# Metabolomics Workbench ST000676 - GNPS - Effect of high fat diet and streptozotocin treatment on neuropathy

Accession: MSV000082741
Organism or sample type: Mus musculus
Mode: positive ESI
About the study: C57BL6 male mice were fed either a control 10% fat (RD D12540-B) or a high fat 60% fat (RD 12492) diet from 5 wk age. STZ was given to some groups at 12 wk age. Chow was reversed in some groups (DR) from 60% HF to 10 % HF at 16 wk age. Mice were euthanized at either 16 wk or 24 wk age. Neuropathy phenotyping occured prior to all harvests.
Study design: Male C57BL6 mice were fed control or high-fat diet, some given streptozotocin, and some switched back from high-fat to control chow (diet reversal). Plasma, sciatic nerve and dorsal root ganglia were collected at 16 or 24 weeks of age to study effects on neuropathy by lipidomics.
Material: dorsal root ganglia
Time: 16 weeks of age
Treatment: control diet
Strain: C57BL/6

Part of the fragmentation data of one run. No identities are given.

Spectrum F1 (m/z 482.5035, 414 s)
++++ [over 50%]: 482.506 / 424.448
++ [5 to 20%]: 59.063 / 424.467 / 465.457 / 356.379 / 465.428 / 341.299
+ [up to 5%]: 426.424 / 320.282 / 426.437 / 213.101 / 340.348

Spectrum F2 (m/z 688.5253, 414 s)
++++ [over 50%]: 688.518
++ [5 to 20%]: 311.257 / 325.272 / 547.503 / 299.254 / 390.273 / 378.283
+ [up to 5%]: 376.262 / 313.274 / 364.266 / 448.275 / 364.246 / 339.298 / 452.324 / 436.282 / 292.287 / 670.524 / 422.264 / 266.288 / 415.236 / 327.225 / 95.091 / 503.306 / 268.264 / 438.270 / 109.111 / 392.293

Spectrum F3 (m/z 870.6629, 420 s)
++++ [over 50%]: 812.612 / 870.652
+++ [20 to 50%]: 685.609
++ [5 to 20%]: 184.073
+ [up to 5%]: 811.591

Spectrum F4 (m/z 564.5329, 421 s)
++++ [over 50%]: 546.519 / 262.253
++ [5 to 20%]: 528.507 / 250.252 / 280.263
+ [up to 5%]: 264.266 / 516.511 / 284.293

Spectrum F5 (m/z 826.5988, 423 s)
++++ [over 50%]: 826.610
+++ [20 to 50%]: 627.528
++ [5 to 20%]: 768.568 / 184.069 / 413.263 / 646.619 / 641.568 / 768.538 / 808.664 / 768.500 / 391.290 / 341.309 / 768.619 / 723.489
+ [up to 5%]: 664.606 / 808.691 / 808.718 / 266.265 / 264.277 / 768.588 / 185.081 / 628.596 / 790.451 / 766.593 / 664.633 / 641.551

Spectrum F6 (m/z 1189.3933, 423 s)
++++ [over 50%]: 1183.718 / 1184.050
+++ [20 to 50%]: 1120.692 / 1121.027
++ [5 to 20%]: 1189.396 / 1087.674 / 1178.062 / 289.148 / 1178.375 / 937.614 / 1173.250 / 1184.368 / 902.469 / 1124.229
+ [up to 5%]: 1183.382 / 588.312 / 1139.694 / 1015.544 / 1178.023 / 1050.708 / 810.443 / 659.592 / 614.326 / 1173.741 / 994.155 / 937.108 / 888.069 / 804.392 / 1121.357 / 1183.905 / 826.483 / 1174.288 / 1049.989 / 993.649 / 887.541 / 1124.736

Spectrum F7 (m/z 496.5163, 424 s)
++++ [over 50%]: 496.523
+++ [20 to 50%]: 438.470 / 479.477
++ [5 to 20%]: 479.395
+ [up to 5%]: 59.065 / 414.256 / 478.495 / 478.214 / 414.278 / 338.374 / 356.385 / 116.104 / 461.454 / 452.481 / 419.418 / 479.451

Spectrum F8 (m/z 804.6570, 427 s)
++++ [over 50%]: 746.600
+++ [20 to 50%]: 804.657
++ [5 to 20%]: 184.074 / 619.552 / 414.394
+ [up to 5%]: 703.554 / 338.375 / 605.542 / 689.649

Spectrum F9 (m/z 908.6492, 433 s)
++++ [over 50%]: 810.673
+++ [20 to 50%]: 828.707 / 648.618 / 630.623
++ [5 to 20%]: 790.627 / 648.659 / 828.680 / 666.621 / 264.259
+ [up to 5%]: 828.654 / 630.595 / 850.643

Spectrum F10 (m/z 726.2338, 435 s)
++++ [over 50%]: 339.289
+++ [20 to 50%]: 585.516 / 587.552 / 388.252 / 390.278 / 308.287
++ [5 to 20%]: 363.287 / 584.519 / 464.319 / 683.475 / 587.524 / 584.545 / 582.557 / 579.521 / 265.253 / 462.301 / 390.289 / 388.281
+ [up to 5%]: 149.124 / 462.273

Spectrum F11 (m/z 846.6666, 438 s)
++++ [over 50%]: 788.615
+++ [20 to 50%]: 846.664
++ [5 to 20%]: 184.073

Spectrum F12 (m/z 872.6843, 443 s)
++++ [over 50%]: 687.626 / 814.628
++ [5 to 20%]: 184.073

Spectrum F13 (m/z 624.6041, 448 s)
++++ [over 50%]: 624.600
++ [5 to 20%]: 606.585 / 59.063 / 264.267 / 588.571
+ [up to 5%]: 566.555 / 548.530 / 576.584 / 548.548 / 353.267 / 252.262 / 282.276 / 250.255

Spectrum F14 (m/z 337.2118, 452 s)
++++ [over 50%]: 59.064
+++ [20 to 50%]: 279.088
++ [5 to 20%]: 161.098 / 123.116

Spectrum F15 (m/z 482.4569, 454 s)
++++ [over 50%]: 482.455
+++ [20 to 50%]: 370.326
++ [5 to 20%]: 341.291 / 339.292
+ [up to 5%]: 340.293 / 464.486 / 282.317 / 280.294 / 465.377 / 465.454 / 324.329 / 146.082 / 352.309 / 83.082 / 71.088

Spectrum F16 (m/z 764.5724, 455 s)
++++ [over 50%]: 764.570 / 663.452
+++ [20 to 50%]: 102.129 / 607.391
++ [5 to 20%]: 551.326 / 495.266
+ [up to 5%]: 579.533 / 184.073 / 439.202

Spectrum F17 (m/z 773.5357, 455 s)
++++ [over 50%]: 184.073 / 632.566
++ [5 to 20%]: 185.075 / 755.639 / 111.093
+ [up to 5%]: 631.564 / 505.347

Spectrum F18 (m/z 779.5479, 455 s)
++++ [over 50%]: 116.143
+++ [20 to 50%]: 387.287 / 388.289 / 638.559 / 599.591 / 264.270
++ [5 to 20%]: 117.147 / 265.269 / 393.294 / 582.540 / 389.304 / 117.104 / 617.620 / 392.288 / 392.304 / 606.569 / 343.309 / 601.616 / 744.613 / 580.535 / 617.595
+ [up to 5%]: 777.069 / 762.641 / 341.299 / 582.515 / 581.530 / 664.442 / 510.285 / 304.263 / 744.642 / 616.602 / 252.271 / 307.304 / 391.298 / 184.078 / 637.581

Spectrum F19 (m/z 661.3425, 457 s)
++++ [over 50%]: 339.289 / 340.291 / 644.532
+++ [20 to 50%]: 626.522 / 362.277
++ [5 to 20%]: 361.270 / 288.242 / 287.233 / 269.225 / 270.226 / 644.568 / 625.529 / 551.310 / 203.181
+ [up to 5%]: 265.257 / 643.549 / 313.274 / 204.183 / 607.390 / 247.240 / 135.114 / 159.129 / 133.104 / 259.247 / 266.257 / 259.204 / 171.121 / 121.104 / 91.057

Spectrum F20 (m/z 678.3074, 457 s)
++++ [over 50%]: 663.464 / 241.202 / 661.461
+++ [20 to 50%]: 259.244 / 663.420 / 580.530 / 241.188 / 563.518 / 247.199
++ [5 to 20%]: 661.426 / 605.367 / 580.555 / 563.548 / 247.220

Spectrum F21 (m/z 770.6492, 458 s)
++++ [over 50%]: 752.636 / 770.641
+++ [20 to 50%]: 590.586
++ [5 to 20%]: 264.268 / 572.575 / 608.599
+ [up to 5%]: 184.075 / 629.536 / 574.590 / 711.536 / 250.254

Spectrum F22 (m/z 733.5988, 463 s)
++++ [over 50%]: 592.572 / 340.293 / 341.296
+++ [20 to 50%]: 394.301 / 393.296 / 339.289 / 342.300
++ [5 to 20%]: 392.293 / 591.565 / 395.298 / 590.557
+ [up to 5%]: 464.301 / 309.307 / 71.063 / 308.300 / 715.564 / 731.237 / 295.317 / 463.305 / 184.075

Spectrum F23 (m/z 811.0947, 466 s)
++++ [over 50%]: 751.579 / 627.583 / 630.607
+++ [20 to 50%]: 648.621 / 264.271
++ [5 to 20%]: 631.623 / 265.272 / 184.074 / 669.577 / 253.271 / 629.599 / 752.598 / 605.555 / 750.559 / 648.648
+ [up to 5%]: 792.669 / 648.661 / 632.630 / 266.283 / 626.596 / 767.484 / 632.603 / 628.606 / 618.613 / 252.263 / 792.708 / 649.640

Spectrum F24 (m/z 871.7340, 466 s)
++++ [over 50%]: 813.683
++ [5 to 20%]: 871.736 / 184.073
+ [up to 5%]: 686.613

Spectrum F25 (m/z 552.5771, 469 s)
++++ [over 50%]: 264.270 / 494.528 / 552.572
+++ [20 to 50%]: 534.530 / 282.273
++ [5 to 20%]: 534.509 / 494.220 / 440.204 / 496.263 / 534.555 / 59.062
+ [up to 5%]: 504.511 / 496.280 / 495.280 / 282.312 / 535.537 / 516.516

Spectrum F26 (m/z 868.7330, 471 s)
++++ [over 50%]: 868.732
+++ [20 to 50%]: 792.670
++ [5 to 20%]: 630.617 / 810.681
+ [up to 5%]: 264.268 / 612.603 / 59.063 / 648.627 / 865.955

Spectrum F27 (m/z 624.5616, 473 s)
++++ [over 50%]: 606.606 / 589.518
+++ [20 to 50%]: 265.268 / 337.269 / 327.289 / 339.290 / 266.275
++ [5 to 20%]: 283.276 / 264.276 / 607.368 / 607.621 / 341.301 / 606.552 / 606.658 / 588.608 / 606.576
+ [up to 5%]: 59.064 / 588.628

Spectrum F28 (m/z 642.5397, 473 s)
++++ [over 50%]: 624.617
+++ [20 to 50%]: 385.276
++ [5 to 20%]: 642.548 / 623.613
+ [up to 5%]: 625.523 / 285.298 / 267.288 / 357.357 / 606.605 / 356.355 / 284.291 / 606.633

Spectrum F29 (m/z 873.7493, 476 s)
++++ [over 50%]: 688.630 / 815.694
+++ [20 to 50%]: 797.667
++ [5 to 20%]: 689.646 / 184.073 / 635.619 / 687.628 / 59.063 / 617.603 / 634.612
+ [up to 5%]: 796.667 / 264.268

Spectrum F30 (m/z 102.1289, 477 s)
++++ [over 50%]: 102.129 / 60.047
++ [5 to 20%]: 60.083
+ [up to 5%]: 58.069 / 61.066

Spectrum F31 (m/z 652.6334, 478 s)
++++ [over 50%]: 652.630 / 634.610
+++ [20 to 50%]: 264.267 / 616.600
++ [5 to 20%]: 59.063 / 604.601
+ [up to 5%]: 252.270 / 282.279 / 576.573 / 381.300 / 547.474 / 594.583

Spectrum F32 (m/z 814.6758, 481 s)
++++ [over 50%]: 796.665 / 814.684
+++ [20 to 50%]: 634.619 / 616.602 / 652.649
++ [5 to 20%]: 264.268 / 184.074 / 651.645 / 604.599
+ [up to 5%]: 633.636 / 618.618 / 252.268 / 632.630 / 650.645

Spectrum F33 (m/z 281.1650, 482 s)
++++ [over 50%]: 151.027 / 150.026 / 149.023
+++ [20 to 50%]: 281.165
++ [5 to 20%]: 207.094 / 206.088
+ [up to 5%]: 123.033 / 122.034 / 205.088 / 121.026

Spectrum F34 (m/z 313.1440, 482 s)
++++ [over 50%]: 149.024 / 91.055
+++ [20 to 50%]: 205.088 / 313.141
++ [5 to 20%]: 296.154
+ [up to 5%]: 239.070 / 93.040 / 57.072

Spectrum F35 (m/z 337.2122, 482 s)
++++ [over 50%]: 59.063
++ [5 to 20%]: 279.107
+ [up to 5%]: 57.072

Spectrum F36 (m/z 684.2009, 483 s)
++++ [over 50%]: 684.202
+++ [20 to 50%]: 429.085
++ [5 to 20%]: 341.017 / 355.070
+ [up to 5%]: 221.084 / 281.052 / 266.996 / 400.984 / 207.031 / 474.996 / 147.064 / 667.470 / 489.054 / 415.036 / 667.545 / 295.110 / 651.140 / 223.061

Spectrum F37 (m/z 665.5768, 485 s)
++++ [over 50%]: 665.586 / 609.401
+++ [20 to 50%]: 648.562 / 497.274 / 553.330 / 630.550 / 343.313 / 342.309 / 496.270
++ [5 to 20%]: 344.314 / 607.615 / 552.331 / 608.393 / 341.305 / 440.206 / 366.312 / 362.277 / 270.229 / 328.080 / 262.250 / 288.238 / 607.641 / 364.281
+ [up to 5%]: 441.218 / 441.197 / 289.242 / 287.233 / 203.175 / 384.137 / 647.616 / 551.317 / 385.143 / 339.296 / 608.366 / 602.597 / 340.280

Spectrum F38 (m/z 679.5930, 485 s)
++++ [over 50%]: 679.595
+++ [20 to 50%]: 59.063
++ [5 to 20%]: 661.652 / 663.460 / 382.306 / 661.625 / 662.477 / 381.285 / 621.644
+ [up to 5%]: 663.438 / 574.468 / 621.607 / 603.576 / 602.579 / 407.324 / 408.301 / 408.321 / 661.607 / 574.490 / 133.080 / 262.250 / 408.341 / 662.417 / 662.631 / 578.572 / 574.507 / 381.325

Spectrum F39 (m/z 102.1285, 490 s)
++++ [over 50%]: 60.048
+++ [20 to 50%]: 102.128
++ [5 to 20%]: 60.084
+ [up to 5%]: 58.068

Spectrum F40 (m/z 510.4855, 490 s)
++++ [over 50%]: 510.490
++ [5 to 20%]: 398.369 / 356.384 / 352.346 / 352.383 / 369.337
+ [up to 5%]: 59.060 / 58.070 / 398.387
